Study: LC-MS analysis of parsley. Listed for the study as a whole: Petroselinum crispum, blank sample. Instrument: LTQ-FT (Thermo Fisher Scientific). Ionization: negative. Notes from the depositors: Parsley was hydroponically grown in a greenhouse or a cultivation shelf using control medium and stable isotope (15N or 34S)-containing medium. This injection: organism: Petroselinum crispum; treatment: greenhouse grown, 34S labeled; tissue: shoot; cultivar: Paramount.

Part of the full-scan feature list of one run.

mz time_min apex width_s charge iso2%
631.2613 44.15 2.5e4 27 - -
639.2846 44.15 1.6e4 28 - -
523.2177 44.23 1.1e5 19 1 14
569.2252 44.23 9.6e4 19 1 -
519.1735 44.23 5.1e4 19 - -
369.1194 44.23 4.7e4 24 - -
429.2136 44.23 3.9e4 72 - -
614.2227 44.23 3.8e4 24 - -
431.0990 44.23 3.6e4 32 - -
625.3072 44.23 3.5e4 42 1 20
537.2186 44.23 3.3e4 29 - -
645.2026 44.23 3.0e4 24 - -
413.1086 44.23 2.3e4 37 - -
505.1358 44.23 1.8e4 19 - -
755.2036 44.23 1.7e4 42 - -
971.3808 44.23 1.2e4 38 - -
371.1712 44.31 8.2e4 28 1 -
619.1860 44.31 7.9e4 29 - -
564.2308 44.31 3.6e4 19 - -
919.4195 44.31 2.9e4 19 - -
913.3438 44.31 2.5e4 42 - -
221.0670 44.31 2.4e4 29 - -
575.1954 44.31 2.4e4 32 - -
550.2619 44.31 1.1e4 33 - -
771.2701 44.38 7.7e4 19 - -
535.1819 44.38 6.1e4 24 - -
415.1608 44.38 4.2e4 28 - -
729.3876 44.38 3.3e4 33 - -
1021.4683 44.38 2.6e4 62 - -
597.1435 44.38 2.4e4 19 - -
479.1221 44.38 2.2e4 24 - -
711.2118 44.47 1.3e5 19 - -
715.3762 44.47 8.7e4 19 - -
269.1031 44.47 5.9e4 24 - -
591.1685 44.47 4.8e4 19 - -
355.1039 44.47 4.4e4 19 - -
361.1511 44.47 4.1e4 27 - -
717.2622 44.47 3.5e4 47 - -
357.1197 44.47 2.0e4 19 - -
1039.2881 44.47 2.0e4 23 - -
545.2630 44.55 1.3e5 18 1 -
433.1141 44.55 9.6e4 19 - -
343.0684 44.55 8.5e4 23 - -
699.1789 44.55 6.6e4 19 - -
815.3932 44.55 3.6e4 19 1 -
295.0826 44.55 3.4e4 23 - -
255.0890 44.55 2.9e4 18 - -
373.1501 44.55 2.4e4 19 - -
623.3315 44.55 1.6e4 31 - -
385.1508 44.55 1.6e4 23 - -
601.1751 44.55 1.6e4 19 - -
609.1468 44.62 1.3e5 21 1 -
621.3158 44.62 1.3e5 21 1 -
299.0789 44.62 1.2e5 23 1 -
625.1409 44.62 6.6e4 18 - -
741.2601 44.62 5.9e4 18 1 -
635.1246 44.62 5.4e4 18 - -
417.2137 44.62 5.2e4 18 - -
633.2343 44.62 4.9e4 18 - -
485.1658 44.62 4.3e4 21 - -
583.3332 44.62 4.2e4 95 1 -
857.1978 44.62 4.1e4 57 1 -
673.2344 44.62 3.7e4 21 - -
537.3283 44.62 3.3e4 69 1 -
713.3652 44.62 2.7e4 18 - -
563.2361 44.62 1.3e4 60 - -
517.2299 44.62 1.2e4 18 - -
755.1831 44.70 1.1e5 17 1 -
375.1662 44.70 9.4e4 22 1 -
729.2262 44.70 9.1e4 21 1 -
665.1356 44.70 8.6e4 22 1 -
1017.4425 44.70 6.8e4 17 1 -
735.2706 44.70 5.7e4 21 - -
621.1463 44.70 5.0e4 22 - -
467.1198 44.70 4.7e4 21 - -
537.1257 44.70 3.9e4 21 - -
1069.3002 44.70 3.6e4 41 - -
777.3216 44.70 2.8e4 17 - -
421.1108 44.70 2.6e4 17 - -
592.2693 44.70 2.3e4 25 - -
433.2083 44.70 1.9e4 27 - -
329.1611 44.70 1.7e4 26 - -
453.1981 44.70 1.6e4 55 - -
509.2955 44.70 1.4e4 47 - -
849.2608 44.70 1.2e4 61 1 -
319.1409 44.70 1.1e4 17 - -
709.2715 44.77 9.7e4 28 1 -
859.4214 44.77 5.7e4 55 - -
395.1927 44.77 3.9e4 17 - -
501.1623 44.77 3.5e4 16 - -
762.2657 44.77 3.3e4 44 1 -
577.2857 44.77 3.2e4 21 - -
599.2015 44.77 2.8e4 17 - -
639.2831 44.77 2.0e4 12 - -
439.2186 44.77 2.0e4 17 - -
517.1584 44.77 1.9e4 26 - -
437.2036 44.77 1.7e4 28 - -
535.2396 44.77 1.6e4 25 - -
347.1717 44.77 1.5e4 51 - -
553.2117 44.77 1.2e4 31 - -
771.1982 44.83 1.0e5 16 - -
725.2009 44.83 9.7e4 25 - -
945.4175 44.83 8.4e4 75 1 24
803.3355 44.83 5.4e4 16 - -
1063.2509 44.83 5.3e4 19 - -
471.1516 44.83 4.6e4 19 - -
787.3585 44.83 3.6e4 19 1 -
572.2361 44.83 3.4e4 16 - -
839.2947 44.83 3.2e4 24 - -
427.1609 44.83 2.7e4 19 - -
567.1362 44.83 2.3e4 19 - -
567.3389 44.83 1.8e4 16 - -
715.2521 44.83 1.5e4 43 - -
825.3024 44.83 1.3e4 49 - -
391.1990 44.83 1.0e4 16 - -
1019.4558 44.91 1.1e5 28 1 -
651.2690 44.91 8.2e4 24 1 15
651.1558 44.91 5.0e4 20 1 -
783.3651 44.91 4.4e4 24 1 -
463.0881 44.91 4.2e4 24 - -
663.2872 44.91 3.6e4 24 - -
609.2190 44.91 3.4e4 15 - -
711.3395 44.91 2.9e4 64 1 -
447.0939 44.91 1.9e4 15 - -
667.3150 44.91 1.8e4 37 - -
797.3557 44.91 1.3e4 38 - -
835.3610 44.96 9.0e4 20 1 -
417.1772 44.96 8.9e4 33 1 -
587.1959 44.96 7.9e4 20 - -
841.4055 44.96 5.6e4 24 1 -
419.1929 44.96 5.6e4 28 - -
1093.3568 44.96 5.5e4 24 - -
877.2944 44.96 5.1e4 16 - -
855.3903 44.96 4.3e4 20 1 -
415.1256 44.96 3.1e4 20 - -
211.0615 44.96 3.0e4 20 - -
331.1766 44.96 2.7e4 28 - -
481.2277 44.96 2.5e4 20 - -
771.3958 44.96 2.1e4 24 - -
429.1404 44.96 2.0e4 20 - -
483.2057 44.96 1.9e4 16 - -
645.2016 44.96 1.8e4 15 - -
747.3460 44.96 1.7e4 20 - -
723.1446 44.96 1.6e4 29 - -
976.4432 44.96 1.4e4 24 - -
389.1840 44.96 1.1e4 33 - -
631.2289 45.02 8.6e4 15 1 -
369.1196 45.02 4.3e4 24 - -
738.1879 45.02 4.1e4 15 1 -
429.1762 45.02 3.8e4 33 - -
475.1814 45.02 3.3e4 16 - -
736.1917 45.02 2.5e4 15 - -
311.0991 45.02 1.5e4 24 - -
459.1146 45.02 1.3e4 15 - -
831.2999 45.02 1.2e4 24 - -
680.1460 45.10 1.3e5 16 1 -
623.1411 45.10 9.7e4 19 1 -
943.4046 45.10 7.9e4 65 1 -
729.3877 45.10 3.9e4 38 - -
679.1537 45.10 3.3e4 24 - -
541.1483 45.10 1.4e4 21 - -
763.2820 45.10 1.4e4 18 - -
559.1667 45.17 1.3e5 26 1 -
687.2150 45.17 1.2e5 18 - -
566.2455 45.17 7.5e4 13 - -
539.2277 45.17 5.6e4 22 - -
477.1982 45.17 4.4e4 35 - -
371.2081 45.17 4.2e4 18 - -
597.3149 45.17 3.7e4 21 - -
613.1731 45.17 2.9e4 26 - -
725.2638 45.17 2.9e4 13 - -
565.2500 45.17 1.9e4 27 - -
767.2057 45.23 8.5e4 43 - -
919.4274 45.23 8.1e4 13 1 -
557.1506 45.23 3.6e4 26 - -
531.1728 45.23 3.0e4 22 - -
469.1372 45.23 2.1e4 18 - -
413.1466 45.23 1.8e4 21 - -
429.2126 45.23 1.7e4 22 - -
595.2988 45.23 1.2e4 26 - -
767.3761 45.23 1.1e4 38 - -
1005.4861 45.23 1.1e4 30 - -
629.1736 45.31 1.1e5 23 - -
733.2196 45.31 1.1e5 14 - -
371.1711 45.31 6.8e4 23 - -
585.1832 45.31 6.2e4 23 - -
769.3834 45.31 4.4e4 38 1 -
975.4659 45.31 4.2e4 27 - -
415.1613 45.31 3.5e4 23 - -
771.4043 45.31 2.7e4 36 1 -
593.2052 45.31 2.4e4 39 - -
683.3841 45.31 2.3e4 27 - -
635.1252 45.39 1.3e5 23 - -
1017.4420 45.39 1.1e5 27 1 -
843.4205 45.39 3.0e4 69 - -
677.2673 45.39 2.3e4 23 - -
489.1984 45.39 1.8e4 82 - -
275.0673 45.39 1.7e4 27 - -
1021.4848 45.39 1.6e4 27 - -
844.4368 45.39 1.4e4 33 1 -
